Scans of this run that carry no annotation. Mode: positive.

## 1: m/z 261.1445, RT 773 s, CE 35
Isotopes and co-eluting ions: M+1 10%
{100.0619, 100} {147.9774, 15} {243.0752, 8} {215.0899, 6}

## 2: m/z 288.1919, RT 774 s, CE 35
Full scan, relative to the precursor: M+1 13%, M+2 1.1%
{114.1055, 100}

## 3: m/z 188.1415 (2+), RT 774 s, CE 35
{107.1420, 100} {210.1526, 74} {302.2042, 67} {232.2031, 51} {316.2310, 39} {126.0902, 35} {317.2837, 31} {59.0830, 26} {58.0306, 25} {170.0895, 21}

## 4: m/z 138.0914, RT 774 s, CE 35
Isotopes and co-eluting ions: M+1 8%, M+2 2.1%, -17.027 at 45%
{121.1609, 100}

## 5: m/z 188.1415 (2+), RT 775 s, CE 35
{107.0577, 100} {210.1138, 75} {302.2005, 73} {232.1801, 47} {316.2010, 42} {126.0738, 39} {170.0758, 36} {317.2334, 30} {59.0839, 25} {58.0526, 24}

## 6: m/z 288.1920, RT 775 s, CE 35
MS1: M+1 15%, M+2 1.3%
{114.0577, 100}

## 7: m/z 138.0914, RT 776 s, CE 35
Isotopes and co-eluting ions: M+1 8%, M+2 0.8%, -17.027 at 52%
{121.0469, 100}

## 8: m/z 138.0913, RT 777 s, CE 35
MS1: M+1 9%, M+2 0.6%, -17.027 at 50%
{121.0761, 100}

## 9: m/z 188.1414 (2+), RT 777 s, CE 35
{107.0403, 100} {210.2137, 78} {302.1936, 64} {170.0862, 61} {316.3023, 42} {232.1552, 41} {126.0954, 36} {59.0334, 24} {317.2384, 24} {57.9940, 23}

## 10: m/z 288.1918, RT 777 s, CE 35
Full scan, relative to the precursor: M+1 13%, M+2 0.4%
{114.1129, 100}

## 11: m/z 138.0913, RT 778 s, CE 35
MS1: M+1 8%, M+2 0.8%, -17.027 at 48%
{121.1581, 100}

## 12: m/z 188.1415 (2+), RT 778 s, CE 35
{106.9919, 100} {210.2121, 74} {302.2366, 69} {170.0395, 68} {232.1891, 44} {316.2717, 35} {126.1213, 35} {317.2331, 28} {59.0308, 25} {58.0102, 23}

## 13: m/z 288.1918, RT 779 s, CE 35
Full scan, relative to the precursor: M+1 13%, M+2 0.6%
{114.0856, 100}

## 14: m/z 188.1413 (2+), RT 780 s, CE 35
{107.0249, 100} {210.1866, 80} {302.2210, 70} {170.0643, 58} {232.1404, 46} {316.2768, 36} {126.1721, 35} {58.9785, 27} {317.2490, 26} {58.0126, 23}

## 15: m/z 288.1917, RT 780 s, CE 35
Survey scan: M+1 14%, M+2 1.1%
{114.0724, 100}

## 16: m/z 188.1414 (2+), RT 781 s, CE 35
{107.0347, 100} {210.1531, 83} {302.2503, 63} {232.2139, 46} {126.0805, 36} {316.2402, 33} {317.2006, 33} {170.1618, 28} {59.0734, 24} {58.0638, 23}

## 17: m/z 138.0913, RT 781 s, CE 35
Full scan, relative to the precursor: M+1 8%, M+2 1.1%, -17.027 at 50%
{121.0598, 100}

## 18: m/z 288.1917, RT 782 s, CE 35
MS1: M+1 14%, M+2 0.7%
{114.0751, 100}

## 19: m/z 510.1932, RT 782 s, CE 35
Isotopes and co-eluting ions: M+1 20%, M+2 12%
{492.1295, 100} {423.1228, 17} {281.1137, 11} {451.1550, 8} {466.2927, 6} {230.1339, 5} {345.2173, 5} {307.1057, 5} {363.0672, 3}

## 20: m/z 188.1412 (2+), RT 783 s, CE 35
{107.0172, 100} {155.3197, 96} {210.1989, 82} {302.1771, 72} {232.1518, 50} {316.2468, 39} {178.9799, 35} {126.0999, 32} {317.2292, 30} {57.9922, 24}

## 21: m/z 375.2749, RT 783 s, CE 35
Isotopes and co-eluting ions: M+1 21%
{316.2103, 100} {260.2146, 39} {288.2897, 13} {246.1869, 7}

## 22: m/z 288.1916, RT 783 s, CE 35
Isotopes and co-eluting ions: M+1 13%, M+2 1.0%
{114.0907, 100}

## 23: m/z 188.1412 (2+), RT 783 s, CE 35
{155.1738, 100} {107.0397, 98} {210.1983, 76} {302.2661, 67} {179.2834, 47} {232.1567, 45} {126.1835, 40} {155.8051, 34} {317.2112, 32} {316.2311, 29}

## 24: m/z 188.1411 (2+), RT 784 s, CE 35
{155.2097, 100} {178.2592, 26} {107.0726, 17} {179.2749, 14} {210.2119, 12} {302.2375, 12} {232.1713, 9} {126.1030, 7} {317.2206, 6} {316.1841, 6}

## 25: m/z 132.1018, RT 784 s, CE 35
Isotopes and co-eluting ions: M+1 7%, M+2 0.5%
{86.0668, 100}

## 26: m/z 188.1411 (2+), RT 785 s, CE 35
{155.2177, 100} {179.3141, 45} {107.0518, 45} {210.1606, 36} {302.1984, 29} {232.1669, 18} {316.3032, 16} {126.0342, 15} {59.0127, 11} {317.2593, 11}

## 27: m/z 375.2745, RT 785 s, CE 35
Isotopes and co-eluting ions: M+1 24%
{316.2088, 100} {260.1289, 34} {246.1274, 15} {288.2404, 14}

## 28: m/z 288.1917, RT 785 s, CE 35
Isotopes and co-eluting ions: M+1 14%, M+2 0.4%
{114.1098, 100}

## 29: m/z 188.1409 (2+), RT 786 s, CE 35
{155.2385, 100} {178.2719, 24} {179.2747, 15} {107.0670, 12} {210.2473, 11} {302.2109, 7} {141.2345, 7} {232.1912, 7} {316.2156, 5} {126.1050, 5}

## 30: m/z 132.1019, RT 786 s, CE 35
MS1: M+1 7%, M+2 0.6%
{86.0779, 100}

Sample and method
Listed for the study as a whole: Physcomitrium patens, blank sample
Instrument: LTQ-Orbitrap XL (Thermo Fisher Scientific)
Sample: treatment: 34S treatment; strain: Gransden; tissue: gametophore
Dataset: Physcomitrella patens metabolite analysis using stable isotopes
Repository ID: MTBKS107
